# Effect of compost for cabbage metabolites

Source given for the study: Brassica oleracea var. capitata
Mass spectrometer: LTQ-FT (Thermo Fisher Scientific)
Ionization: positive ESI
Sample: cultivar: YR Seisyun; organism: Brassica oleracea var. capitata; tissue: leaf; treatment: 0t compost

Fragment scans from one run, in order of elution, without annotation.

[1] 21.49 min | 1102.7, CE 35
"mz","norm. int. [%]"
"339.2","7"
"485.3","29"
"486.2","21"
"607.2","8"
"608.3","8"
"633.4","6"
"647.2","35"
"648.2","31"
"665.3","100"
"666.3","93"
"892.4","12"
"893.4","12"
"971.5","11"
"989.5","9"
"1043.8","11"
"1044.6","17"
"1083.6","17"
"1084.5","54"

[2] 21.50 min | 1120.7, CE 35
"mz","norm. int. [%]"
"388.3","27"
"667.0","24"
"746.3","38"
"766.9","51"
"778.0","47"
"795.1","27"
"852.5","60"
"870.3","32"
"878.1","100"
"890.2","30"
"970.1","28"
"990.2","45"
"1002.1","45"
"1007.8","67"
"1062.8","35"
"1077.8","92"
"1093.6","63"
"1102.4","30"

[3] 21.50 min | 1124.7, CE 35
"mz","norm. int. [%]"
"994.5","8"
"995.6","6"
"1038.6","4"
"1065.7","96"
"1066.6","100"
"1095.7","3"
"1096.8","3"
"1105.7","22"
"1106.7","25"

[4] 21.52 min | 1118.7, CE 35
"mz","norm. int. [%]"
"340.3","54"
"383.5","100"
"752.4","10"
"890.0","24"
"894.4","34"
"946.9","50"
"969.6","52"
"1002.3","21"
"1036.3","18"
"1101.2","32"
"1103.2","23"

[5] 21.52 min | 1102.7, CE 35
"mz","norm. int. [%]"
"485.3","27"
"486.3","19"
"504.2","8"
"598.4","7"
"607.4","11"
"608.3","9"
"647.3","35"
"648.4","29"
"665.2","100"
"666.3","72"
"891.7","13"
"892.5","12"
"971.6","7"
"1043.4","12"
"1044.5","16"
"1074.5","7"
"1083.6","18"
"1084.7","41"

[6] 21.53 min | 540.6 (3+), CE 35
"mz","norm. int. [%]"
"219.2","75"
"310.2","19"
"326.9","26"
"421.8","17"
"436.8","13"
"459.5","32"
"467.6","34"
"491.9","28"
"495.2","15"
"496.5","24"
"499.0","23"
"511.6","20"
"522.8","92"
"526.4","46"
"625.0","30"
"736.3","100"
"737.1","31"
"825.4","15"

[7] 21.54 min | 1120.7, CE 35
"mz","norm. int. [%]"
"432.0","14"
"765.7","35"
"778.2","13"
"786.5","33"
"790.0","13"
"819.8","12"
"847.5","14"
"864.6","14"
"878.2","39"
"879.4","24"
"890.1","80"
"923.1","16"
"948.8","12"
"990.0","100"
"1007.9","19"
"1049.8","11"
"1062.6","26"
"1093.7","33"

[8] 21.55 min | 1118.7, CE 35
"mz","norm. int. [%]"
"649.5","100"
"663.4","33"
"739.3","41"
"750.7","24"
"753.5","52"
"869.3","48"
"920.2","69"
"956.2","30"
"957.2","41"
"984.3","23"
"1055.4","25"
"1074.6","64"

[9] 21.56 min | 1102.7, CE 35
"mz","norm. int. [%]"
"339.2","6"
"485.3","25"
"486.3","22"
"487.3","6"
"607.3","7"
"608.4","6"
"619.5","5"
"647.3","32"
"648.3","21"
"665.3","100"
"666.3","86"
"892.5","12"
"971.5","7"
"989.6","6"
"1043.5","7"
"1044.5","20"
"1083.7","14"
"1084.7","44"

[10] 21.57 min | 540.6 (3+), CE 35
"mz","norm. int. [%]"
"201.5","48"
"219.1","65"
"351.4","45"
"363.8","42"
"375.1","61"
"393.7","39"
"430.5","36"
"464.8","44"
"481.3","58"
"491.2","52"
"496.6","100"
"497.8","79"
"510.3","85"
"523.1","43"
"736.5","95"
"746.2","64"
"801.6","55"
"948.8","77"

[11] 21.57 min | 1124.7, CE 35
"mz","norm. int. [%]"
"994.6","6"
"995.6","7"
"1038.7","4"
"1065.7","82"
"1066.7","100"
"1095.7","3"
"1096.7","4"
"1105.7","19"
"1106.7","26"

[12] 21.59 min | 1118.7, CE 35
"mz","norm. int. [%]"
"646.8","20"
"661.4","7"
"740.3","12"
"745.1","5"
"956.7","16"
"1015.1","18"
"1048.3","39"
"1075.5","16"
"1091.5","9"
"1104.2","100"

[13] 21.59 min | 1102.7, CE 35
"mz","norm. int. [%]"
"339.4","7"
"485.2","23"
"486.2","20"
"504.2","5"
"607.3","10"
"647.3","33"
"648.4","20"
"665.2","100"
"666.3","89"
"891.5","8"
"892.3","12"
"971.3","8"
"989.5","6"
"1043.5","9"
"1044.4","20"
"1074.5","5"
"1083.7","17"
"1084.7","41"

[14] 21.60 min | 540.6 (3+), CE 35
"mz","norm. int. [%]"
"266.1","4"
"379.3","10"
"385.9","3"
"397.2","5"
"472.9","3"
"491.4","12"
"503.9","4"
"509.5","7"
"521.0","9"
"521.9","6"
"525.3","34"
"626.3","9"
"636.2","3"
"736.3","100"
"737.0","10"
"770.6","3"

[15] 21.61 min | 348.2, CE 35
"mz","norm. int. [%]"
"174.1","20"
"201.2","38"
"273.1","50"
"288.1","6"
"317.1","100"
"330.2","71"
"331.2","45"

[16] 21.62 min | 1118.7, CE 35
"mz","norm. int. [%]"
"322.7","46"
"455.4","32"
"566.4","100"
"786.4","60"
"818.5","76"
"1038.7","86"
"1044.9","47"
"1082.3","45"

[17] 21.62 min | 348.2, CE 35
"mz","norm. int. [%]"
"174.1","14"
"175.2","4"
"201.2","36"
"273.2","52"
"288.2","5"
"317.1","100"
"330.1","77"
"331.3","46"

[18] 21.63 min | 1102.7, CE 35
"mz","norm. int. [%]"
"339.3","8"
"485.2","28"
"486.2","26"
"487.2","8"
"504.4","7"
"607.3","9"
"647.3","39"
"648.3","29"
"665.3","100"
"666.3","75"
"891.3","8"
"892.3","15"
"970.6","7"
"971.5","7"
"1043.7","10"
"1044.5","18"
"1083.7","22"
"1084.6","47"

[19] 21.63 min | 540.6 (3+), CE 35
"mz","norm. int. [%]"
"241.4","10"
"315.1","8"
"341.3","8"
"466.2","9"
"481.8","9"
"491.2","46"
"497.7","9"
"514.4","17"
"523.5","8"
"524.3","8"
"564.4","17"
"602.6","8"
"680.4","14"
"736.4","100"
"763.2","7"
"809.5","8"
"812.8","9"
"1136.4","7"

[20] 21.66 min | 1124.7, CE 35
"mz","norm. int. [%]"
"994.6","8"
"995.6","8"
"1037.7","4"
"1038.7","4"
"1065.7","93"
"1066.6","100"
"1095.6","4"
"1096.7","4"
"1105.7","20"
"1106.7","28"

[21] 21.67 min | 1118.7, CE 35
"mz","norm. int. [%]"
"535.4","36"
"894.3","45"
"960.7","11"
"1047.2","48"
"1077.7","21"
"1086.9","35"
"1090.6","16"
"1102.9","100"

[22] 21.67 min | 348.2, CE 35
"mz","norm. int. [%]"
"157.2","3"
"158.1","3"
"174.1","15"
"201.1","43"
"273.2","54"
"288.3","6"
"317.2","100"
"330.1","77"
"331.1","46"

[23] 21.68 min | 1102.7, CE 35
"mz","norm. int. [%]"
"339.2","9"
"485.3","27"
"486.3","14"
"504.3","6"
"514.2","5"
"607.3","11"
"647.3","28"
"648.3","16"
"665.3","100"
"666.3","57"
"891.5","7"
"892.5","11"
"893.4","6"
"989.5","5"
"1043.5","10"
"1044.5","14"
"1083.7","22"
"1084.7","32"

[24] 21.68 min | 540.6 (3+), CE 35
"mz","norm. int. [%]"
"219.5","24"
"238.1","24"
"283.1","30"
"296.2","11"
"310.1","11"
"360.3","19"
"367.3","24"
"442.2","17"
"472.0","75"
"480.3","18"
"482.9","18"
"484.4","27"
"485.3","27"
"507.4","15"
"523.1","65"
"635.0","45"
"736.4","100"
"809.0","12"

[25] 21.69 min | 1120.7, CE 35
"mz","norm. int. [%]"
"561.4","9"
"666.1","15"
"810.7","36"
"879.8","10"
"889.8","34"
"912.5","17"
"948.8","15"
"958.1","47"
"964.8","17"
"966.5","9"
"969.9","16"
"989.9","100"
"990.5","21"
"1010.5","18"
"1084.5","16"
"1092.9","14"
"1093.8","40"
"1102.0","16"

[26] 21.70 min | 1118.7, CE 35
"mz","norm. int. [%]"
"628.9","28"
"662.0","32"
"707.3","28"
"805.7","23"
"894.2","11"
"986.2","22"
"989.5","30"
"1009.2","100"
"1082.5","44"
"1089.3","35"
"1097.1","9"

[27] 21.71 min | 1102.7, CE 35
"mz","norm. int. [%]"
"391.3","5"
"485.3","23"
"486.3","15"
"607.3","11"
"608.3","5"
"647.3","28"
"648.3","20"
"665.2","100"
"666.3","51"
"891.4","6"
"892.5","14"
"970.4","5"
"971.4","6"
"988.5","6"
"1043.5","19"
"1044.4","13"
"1083.6","17"
"1084.6","25"

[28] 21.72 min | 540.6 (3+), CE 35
"mz","norm. int. [%]"
"219.1","36"
"286.9","33"
"330.2","26"
"410.8","26"
"437.0","45"
"439.0","29"
"449.9","83"
"453.2","30"
"456.4","29"
"482.1","33"
"494.1","84"
"505.3","74"
"512.3","100"
"521.7","42"
"522.8","34"
"636.1","45"
"735.8","93"
"958.4","35"

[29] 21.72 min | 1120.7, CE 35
"mz","norm. int. [%]"
"477.3","19"
"521.4","19"
"544.2","13"
"595.6","15"
"760.0","17"
"766.3","14"
"776.7","15"
"777.3","14"
"858.0","21"
"877.9","12"
"879.7","17"
"889.9","38"
"938.4","14"
"958.1","25"
"990.1","100"
"1007.6","73"
"1085.8","18"
"1093.6","71"

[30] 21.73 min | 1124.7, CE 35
"mz","norm. int. [%]"
"994.7","6"
"995.7","8"
"1037.6","3"
"1038.8","4"
"1065.8","96"
"1066.7","100"
"1095.8","4"
"1096.8","4"
"1105.7","19"
"1106.7","24"
